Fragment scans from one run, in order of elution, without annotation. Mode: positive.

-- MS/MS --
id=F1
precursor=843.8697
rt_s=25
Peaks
> moz 504.874 i 9
> moz 516.874 i 6
> moz 528.873 i 41
> moz 542.892 i 36
> moz 543.899 i 7
> moz 566.062 i 6
> moz 602.913 i 237
> moz 603.916 i 46
> moz 604.928 i 10
> moz 619.929 i 9
> moz 693.973 i 41
> moz 694.982 i 10
> moz 715.963 i 16
> moz 728.807 i 26
> moz 729.824 i 5
> moz 843.868 i 999

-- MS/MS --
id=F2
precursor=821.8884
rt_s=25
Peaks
> moz 203.052 i 73
> moz 321.106 i 136
> moz 374.981 i 491
> moz 431.008 i 130
> moz 435.003 i 133
> moz 449.020 i 507
> moz 450.018 i 69
> moz 466.047 i 186
> moz 467.048 i 68
> moz 469.839 i 72
> moz 500.877 i 288
> moz 501.883 i 68
> moz 528.875 i 285
> moz 542.892 i 241
> moz 560.901 i 355
> moz 591.945 i 177
> moz 602.910 i 536
> moz 603.914 i 89
> moz 607.916 i 192
> moz 626.778 i 216
> moz 639.761 i 160
> moz 644.007 i 110
> moz 652.792 i 132
> moz 652.973 i 155
> moz 656.784 i 379
> moz 730.826 i 142
> moz 803.879 i 999
> moz 804.877 i 218

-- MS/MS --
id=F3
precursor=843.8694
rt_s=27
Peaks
> moz 504.872 i 8
> moz 516.879 i 8
> moz 528.873 i 57
> moz 529.881 i 6
> moz 542.889 i 35
> moz 543.900 i 9
> moz 566.053 i 8
> moz 602.911 i 225
> moz 603.916 i 52
> moz 619.935 i 9
> moz 693.973 i 38
> moz 694.984 i 9
> moz 715.959 i 12
> moz 728.805 i 29
> moz 729.810 i 7
> moz 843.870 i 999

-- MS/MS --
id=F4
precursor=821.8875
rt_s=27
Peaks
> moz 321.105 i 76
> moz 374.982 i 480
> moz 375.982 i 93
> moz 431.009 i 110
> moz 435.001 i 171
> moz 449.020 i 459
> moz 450.022 i 106
> moz 451.830 i 119
> moz 466.046 i 190
> moz 469.836 i 87
> moz 500.876 i 255
> moz 528.875 i 284
> moz 533.878 i 75
> moz 542.892 i 302
> moz 560.902 i 367
> moz 591.939 i 175
> moz 602.911 i 494
> moz 603.920 i 82
> moz 607.917 i 120
> moz 626.776 i 196
> moz 639.761 i 172
> moz 640.786 i 80
> moz 652.791 i 103
> moz 652.976 i 142
> moz 656.789 i 323
> moz 730.820 i 164
> moz 803.877 i 999
> moz 804.882 i 227

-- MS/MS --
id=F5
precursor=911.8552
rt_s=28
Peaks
> moz 166.087 i 34
> moz 203.054 i 40
> moz 210.049 i 55
> moz 449.025 i 32
> moz 528.884 i 26
> moz 566.061 i 49
> moz 567.070 i 29
> moz 602.909 i 126
> moz 603.917 i 68
> moz 693.981 i 33
> moz 694.974 i 30
> moz 715.956 i 255
> moz 716.952 i 40
> moz 803.863 i 43
> moz 821.899 i 25
> moz 843.691 i 25
> moz 843.783 i 34
> moz 843.870 i 999
> moz 844.874 i 209
> moz 845.882 i 63

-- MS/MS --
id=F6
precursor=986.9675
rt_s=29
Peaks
> moz 120.078 i 39
> moz 166.084 i 59
> moz 374.982 i 64
> moz 435.002 i 62
> moz 449.022 i 102
> moz 466.046 i 79
> moz 500.866 i 34
> moz 526.068 i 56
> moz 542.891 i 49
> moz 560.900 i 112
> moz 561.901 i 29
> moz 591.942 i 81
> moz 602.912 i 382
> moz 603.916 i 65
> moz 607.915 i 75
> moz 639.763 i 84
> moz 652.786 i 31
> moz 652.972 i 199
> moz 656.788 i 109
> moz 730.824 i 193
> moz 731.822 i 32
> moz 779.876 i 56
> moz 803.877 i 999
> moz 804.881 i 220
> moz 805.882 i 50
> moz 821.887 i 344
> moz 822.890 i 72
> moz 843.865 i 70

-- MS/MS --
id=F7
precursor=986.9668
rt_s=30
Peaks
> moz 120.080 i 38
> moz 164.920 i 35
> moz 166.085 i 69
> moz 374.980 i 49
> moz 435.006 i 52
> moz 449.022 i 111
> moz 466.046 i 81
> moz 526.069 i 67
> moz 528.877 i 40
> moz 542.887 i 64
> moz 560.903 i 110
> moz 591.944 i 68
> moz 602.912 i 344
> moz 603.919 i 67
> moz 607.915 i 54
> moz 639.758 i 89
> moz 652.797 i 32
> moz 652.973 i 152
> moz 653.977 i 32
> moz 656.790 i 93
> moz 730.826 i 130
> moz 779.876 i 56
> moz 803.878 i 999
> moz 804.881 i 190
> moz 805.874 i 41
> moz 821.887 i 286
> moz 822.893 i 71
> moz 843.884 i 47

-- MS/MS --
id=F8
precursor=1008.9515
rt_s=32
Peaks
> moz 191.031 i 53
> moz 192.023 i 109
> moz 602.897 i 67
> moz 693.988 i 57
> moz 843.775 i 93
> moz 843.862 i 999
> moz 844.869 i 262

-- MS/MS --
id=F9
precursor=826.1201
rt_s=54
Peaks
> moz 146.059 i 35
> moz 188.070 i 441
> moz 189.073 i 43
> moz 205.096 i 137
> moz 540.005 i 27
> moz 622.030 i 999
> moz 623.033 i 126
> moz 624.029 i 36

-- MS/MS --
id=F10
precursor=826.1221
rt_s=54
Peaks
> moz 146.057 i 32
> moz 159.089 i 46
> moz 188.070 i 505
> moz 189.072 i 58
> moz 205.094 i 151
> moz 206.101 i 23
> moz 540.005 i 29
> moz 621.944 i 45
> moz 622.029 i 999
> moz 623.034 i 153

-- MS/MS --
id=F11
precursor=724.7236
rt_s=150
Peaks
> moz 83.048 i 74
> moz 97.026 i 39
> moz 100.075 i 999
> moz 100.111 i 864
> moz 101.076 i 88
> moz 101.113 i 97
> moz 109.062 i 31
> moz 118.084 i 229
> moz 126.088 i 89
> moz 127.075 i 37
> moz 144.100 i 923
> moz 145.103 i 58
> moz 151.072 i 54
> moz 155.118 i 43
> moz 173.042 i 31
> moz 185.127 i 112
> moz 240.066 i 76
> moz 242.079 i 99
> moz 253.045 i 59
> moz 257.090 i 78
> moz 259.103 i 42
> moz 299.172 i 165
> moz 300.170 i 31
> moz 303.097 i 215
> moz 329.076 i 243
> moz 330.073 i 33
> moz 360.118 i 59
> moz 443.055 i 45

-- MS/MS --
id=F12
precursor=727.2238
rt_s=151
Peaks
> moz 83.047 i 115
> moz 100.074 i 939
> moz 100.110 i 823
> moz 101.078 i 76
> moz 101.115 i 82
> moz 118.085 i 268
> moz 126.090 i 95
> moz 127.074 i 80
> moz 144.100 i 999
> moz 145.104 i 93
> moz 151.077 i 72
> moz 155.117 i 52
> moz 185.128 i 170
> moz 215.068 i 57
> moz 240.060 i 55
> moz 242.080 i 149
> moz 243.081 i 37
> moz 254.153 i 34
> moz 257.094 i 38
> moz 285.081 i 42
> moz 286.070 i 44
> moz 299.172 i 175
> moz 300.169 i 34
> moz 303.096 i 221
> moz 304.100 i 63
> moz 329.074 i 281
> moz 330.071 i 44
> moz 360.119 i 69

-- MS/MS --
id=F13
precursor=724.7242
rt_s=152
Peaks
> moz 100.075 i 918
> moz 100.110 i 654
> moz 101.075 i 115
> moz 101.113 i 132
> moz 109.063 i 150
> moz 118.085 i 356
> moz 126.091 i 103
> moz 127.038 i 112
> moz 144.101 i 999
> moz 151.076 i 70
> moz 155.115 i 44
> moz 173.047 i 57
> moz 185.129 i 119
> moz 186.132 i 43
> moz 215.067 i 42
> moz 240.061 i 90
> moz 242.081 i 166
> moz 243.071 i 47
> moz 253.035 i 51
> moz 285.084 i 61
> moz 299.168 i 147
> moz 303.094 i 141
> moz 329.076 i 156
> moz 330.077 i 59
> moz 332.077 i 60
> moz 358.099 i 45
> moz 360.114 i 93
> moz 443.058 i 49

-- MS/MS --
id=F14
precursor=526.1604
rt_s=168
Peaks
> moz 106.063 i 999
> moz 107.066 i 70
> moz 128.051 i 209
> moz 132.078 i 76
> moz 146.059 i 75
> moz 147.091 i 162
> moz 151.084 i 122
> moz 160.039 i 138
> moz 174.057 i 580
> moz 175.063 i 140
> moz 175.082 i 237
> moz 189.068 i 343
> moz 191.078 i 69
> moz 192.064 i 102
> moz 201.063 i 194
> moz 218.089 i 68
> moz 220.110 i 181
> moz 227.119 i 86
> moz 259.071 i 121
> moz 261.107 i 85
> moz 262.089 i 96
> moz 264.095 i 216
> moz 279.116 i 171
> moz 304.106 i 73
> moz 307.107 i 481
> moz 324.136 i 381
> moz 333.091 i 212
> moz 350.115 i 202

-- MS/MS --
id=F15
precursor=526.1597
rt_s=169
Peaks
> moz 106.063 i 999
> moz 128.050 i 209
> moz 132.081 i 167
> moz 134.057 i 110
> moz 146.061 i 137
> moz 147.092 i 305
> moz 151.084 i 121
> moz 159.037 i 98
> moz 160.040 i 346
> moz 173.070 i 128
> moz 174.057 i 860
> moz 175.059 i 113
> moz 175.085 i 412
> moz 189.071 i 393
> moz 191.083 i 218
> moz 201.065 i 224
> moz 209.092 i 124
> moz 213.065 i 160
> moz 218.094 i 101
> moz 220.106 i 136
> moz 241.063 i 128
> moz 259.072 i 389
> moz 264.095 i 288
> moz 279.113 i 264
> moz 307.108 i 751
> moz 324.134 i 562
> moz 333.086 i 268
> moz 350.111 i 128

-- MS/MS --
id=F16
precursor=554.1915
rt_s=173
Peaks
> moz 99.090 i 415
> moz 100.074 i 266
> moz 106.063 i 999
> moz 115.086 i 361
> moz 128.050 i 194
> moz 130.066 i 122
> moz 143.081 i 112
> moz 147.092 i 260
> moz 151.084 i 119
> moz 160.042 i 379
> moz 173.066 i 117
> moz 174.056 i 706
> moz 175.086 i 454
> moz 189.066 i 283
> moz 191.086 i 272
> moz 201.067 i 139
> moz 209.096 i 118
> moz 229.131 i 126
> moz 246.157 i 138
> moz 248.137 i 244
> moz 259.070 i 133
> moz 261.103 i 162
> moz 262.087 i 196
> moz 279.116 i 229
> moz 307.109 i 819
> moz 308.109 i 198
> moz 324.137 i 769
> moz 325.139 i 147

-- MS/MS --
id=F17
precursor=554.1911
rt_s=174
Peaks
> moz 99.089 i 164
> moz 100.075 i 205
> moz 106.064 i 999
> moz 115.084 i 301
> moz 128.051 i 165
> moz 132.079 i 97
> moz 134.057 i 121
> moz 143.081 i 188
> moz 147.091 i 213
> moz 151.083 i 100
> moz 160.041 i 242
> moz 174.056 i 579
> moz 175.084 i 333
> moz 189.068 i 232
> moz 191.081 i 122
> moz 201.065 i 124
> moz 218.092 i 108
> moz 248.140 i 167
> moz 259.068 i 191
> moz 261.104 i 90
> moz 262.088 i 91
> moz 279.115 i 277
> moz 307.110 i 537
> moz 308.110 i 92
> moz 324.138 i 568
> moz 325.140 i 122
> moz 333.088 i 158
> moz 350.117 i 138

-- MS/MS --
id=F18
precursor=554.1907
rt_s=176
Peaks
> moz 99.090 i 370
> moz 100.074 i 195
> moz 106.063 i 999
> moz 107.068 i 101
> moz 115.085 i 296
> moz 128.050 i 151
> moz 134.059 i 111
> moz 143.081 i 170
> moz 147.089 i 269
> moz 151.085 i 162
> moz 160.041 i 344
> moz 174.057 i 704
> moz 175.085 i 440
> moz 189.068 i 382
> moz 191.083 i 196
> moz 201.063 i 146
> moz 218.092 i 127
> moz 248.139 i 200
> moz 259.070 i 104
> moz 261.103 i 145
> moz 262.088 i 100
> moz 279.116 i 303
> moz 307.110 i 766
> moz 308.115 i 103
> moz 324.136 i 893
> moz 325.139 i 166
> moz 333.090 i 113
> moz 350.117 i 144

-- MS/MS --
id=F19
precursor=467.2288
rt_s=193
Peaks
> moz 115.036 i 34
> moz 284.090 i 39
> moz 309.107 i 31
> moz 449.216 i 132
> moz 451.224 i 32
> moz 467.228 i 999

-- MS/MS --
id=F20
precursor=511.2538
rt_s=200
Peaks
> moz 160.042 i 21
> moz 169.113 i 22
> moz 493.254 i 33
> moz 511.252 i 999

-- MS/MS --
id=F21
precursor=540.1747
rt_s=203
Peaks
> moz 106.063 i 852
> moz 114.035 i 110
> moz 127.050 i 121
> moz 132.043 i 97
> moz 146.058 i 96
> moz 160.041 i 620
> moz 173.070 i 326
> moz 178.084 i 463
> moz 187.052 i 82
> moz 200.035 i 320
> moz 201.064 i 613
> moz 202.065 i 79
> moz 206.082 i 216
> moz 213.063 i 210
> moz 218.045 i 97
> moz 223.109 i 254
> moz 232.062 i 191
> moz 233.090 i 130
> moz 241.061 i 163
> moz 247.075 i 113
> moz 249.088 i 211
> moz 259.071 i 743
> moz 264.095 i 324
> moz 265.100 i 80
> moz 289.092 i 99
> moz 333.088 i 999
> moz 334.097 i 236
> moz 365.120 i 97

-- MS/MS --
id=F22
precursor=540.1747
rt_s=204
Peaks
> moz 106.063 i 999
> moz 107.068 i 134
> moz 127.047 i 116
> moz 146.056 i 121
> moz 160.041 i 474
> moz 173.068 i 308
> moz 178.085 i 450
> moz 179.093 i 102
> moz 200.038 i 307
> moz 201.064 i 513
> moz 206.079 i 248
> moz 213.064 i 202
> moz 217.060 i 102
> moz 220.108 i 113
> moz 223.109 i 106
> moz 232.064 i 143
> moz 241.062 i 179
> moz 247.074 i 125
> moz 249.090 i 201
> moz 259.068 i 469
> moz 264.096 i 224
> moz 285.122 i 123
> moz 287.083 i 166
> moz 297.082 i 171
> moz 319.108 i 100
> moz 333.090 i 846
> moz 365.115 i 152
> moz 382.139 i 109

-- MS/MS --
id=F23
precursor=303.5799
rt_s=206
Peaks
> moz 99.090 i 161
> moz 114.035 i 999
> moz 115.038 i 134
> moz 130.060 i 71
> moz 153.031 i 112
> moz 160.042 i 446
> moz 161.053 i 105
> moz 162.039 i 183
> moz 180.098 i 66
> moz 188.070 i 102
> moz 189.053 i 434
> moz 193.995 i 68
> moz 199.032 i 191
> moz 201.049 i 128
> moz 205.044 i 102
> moz 206.034 i 65
> moz 207.055 i 175
> moz 208.022 i 66
> moz 210.044 i 69
> moz 210.073 i 66
> moz 210.095 i 65
> moz 214.141 i 76
> moz 215.077 i 87
> moz 217.050 i 169
> moz 230.013 i 89
> moz 265.048 i 129
> moz 283.057 i 82
> moz 287.063 i 69

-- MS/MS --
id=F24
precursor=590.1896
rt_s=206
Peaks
> moz 165.062 i 63
> moz 199.047 i 124
> moz 210.054 i 113
> moz 270.121 i 105
> moz 271.061 i 144
> moz 280.068 i 59
> moz 294.155 i 92
> moz 298.073 i 69
> moz 299.080 i 76
> moz 312.089 i 107
> moz 315.054 i 53
> moz 315.146 i 186
> moz 316.149 i 67
> moz 352.124 i 999
> moz 353.131 i 189
> moz 386.119 i 64
> moz 387.160 i 254
> moz 388.171 i 76
> moz 403.134 i 74
> moz 430.103 i 640
> moz 431.102 i 266
> moz 432.094 i 54
> moz 436.194 i 149
> moz 440.222 i 53
> moz 468.215 i 466
> moz 469.227 i 140
> moz 502.205 i 58
> moz 518.208 i 77

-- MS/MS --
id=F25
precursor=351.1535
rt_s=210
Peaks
> moz 120.078 i 159
> moz 132.078 i 77
> moz 136.074 i 319
> moz 146.056 i 158
> moz 147.054 i 181
> moz 148.073 i 402
> moz 160.039 i 82
> moz 160.072 i 141
> moz 161.079 i 107
> moz 161.105 i 87
> moz 162.088 i 377
> moz 163.085 i 999
> moz 164.093 i 417
> moz 174.089 i 188
> moz 177.101 i 307
> moz 179.118 i 81
> moz 187.084 i 622
> moz 188.070 i 476
> moz 190.082 i 329
> moz 191.080 i 845
> moz 205.094 i 600
> moz 206.102 i 447
> moz 207.111 i 307
> moz 208.116 i 88
> moz 216.100 i 127
> moz 269.128 i 78
> moz 315.136 i 140
> moz 351.153 i 191

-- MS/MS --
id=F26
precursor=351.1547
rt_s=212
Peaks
> moz 127.037 i 181
> moz 134.097 i 132
> moz 136.072 i 184
> moz 146.058 i 263
> moz 147.055 i 114
> moz 147.069 i 113
> moz 148.071 i 534
> moz 149.068 i 240
> moz 160.075 i 395
> moz 161.108 i 116
> moz 162.082 i 592
> moz 163.056 i 103
> moz 163.084 i 987
> moz 164.092 i 747
> moz 174.088 i 236
> moz 177.100 i 500
> moz 187.086 i 663
> moz 188.070 i 634
> moz 189.098 i 103
> moz 190.085 i 720
> moz 191.080 i 999
> moz 205.098 i 984
> moz 206.103 i 522
> moz 207.111 i 380
> moz 215.114 i 104
> moz 273.126 i 109
> moz 315.131 i 193
> moz 351.151 i 121

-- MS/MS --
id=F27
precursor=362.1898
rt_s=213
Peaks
> moz 100.983 i 335
> moz 111.041 i 310
> moz 163.030 i 651
> moz 177.108 i 288
> moz 181.039 i 667
> moz 189.042 i 471
> moz 199.096 i 332
> moz 207.052 i 911
> moz 231.071 i 379
> moz 233.069 i 604
> moz 240.109 i 433
> moz 250.065 i 243
> moz 251.084 i 259
> moz 253.076 i 262
> moz 265.100 i 398
> moz 271.145 i 322
> moz 273.114 i 278
> moz 277.093 i 999
> moz 278.100 i 471
> moz 301.143 i 294
> moz 303.114 i 360
> moz 307.099 i 430
> moz 315.145 i 300
> moz 321.120 i 379
> moz 347.170 i 351
> moz 359.683 i 576
> moz 360.177 i 281

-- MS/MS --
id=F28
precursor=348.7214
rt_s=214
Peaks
> moz 108.075 i 90
> moz 134.078 i 87
> moz 135.092 i 91
> moz 136.073 i 239
> moz 146.058 i 138
> moz 147.068 i 144
> moz 148.071 i 367
> moz 149.070 i 145
> moz 160.076 i 149
> moz 160.100 i 94
> moz 162.089 i 256
> moz 163.084 i 999
> moz 164.092 i 536
> moz 174.090 i 95
> moz 177.100 i 261
> moz 187.086 i 369
> moz 188.069 i 424
> moz 188.097 i 151
> moz 190.085 i 361
> moz 191.081 i 754
> moz 205.096 i 822
> moz 206.104 i 592
> moz 207.112 i 269
> moz 215.115 i 114
> moz 231.109 i 119
> moz 241.134 i 101
> moz 256.095 i 83
> moz 315.129 i 122

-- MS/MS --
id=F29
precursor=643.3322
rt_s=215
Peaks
> moz 98.987 i 9
> moz 128.106 i 10
> moz 145.065 i 10
> moz 148.049 i 13
> moz 173.130 i 22
> moz 238.089 i 10
> moz 381.039 i 12
> moz 413.947 i 11
> moz 428.423 i 9
> moz 625.311 i 27
> moz 643.333 i 999

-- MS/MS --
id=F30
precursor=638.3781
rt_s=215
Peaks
> moz 101.038 i 80
> moz 103.021 i 95
> moz 121.031 i 75
> moz 145.066 i 337
> moz 147.044 i 999
> moz 148.045 i 92
> moz 149.046 i 52
> moz 165.061 i 55
> moz 189.092 i 249
> moz 190.092 i 51
> moz 191.072 i 501
> moz 235.100 i 53
> moz 299.137 i 53
> moz 585.321 i 44
> moz 602.013 i 46

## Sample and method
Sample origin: Homo sapiens
Acquired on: maXis
Study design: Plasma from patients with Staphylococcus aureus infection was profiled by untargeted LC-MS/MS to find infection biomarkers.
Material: plasma
Project: S aureus infection biomarkers
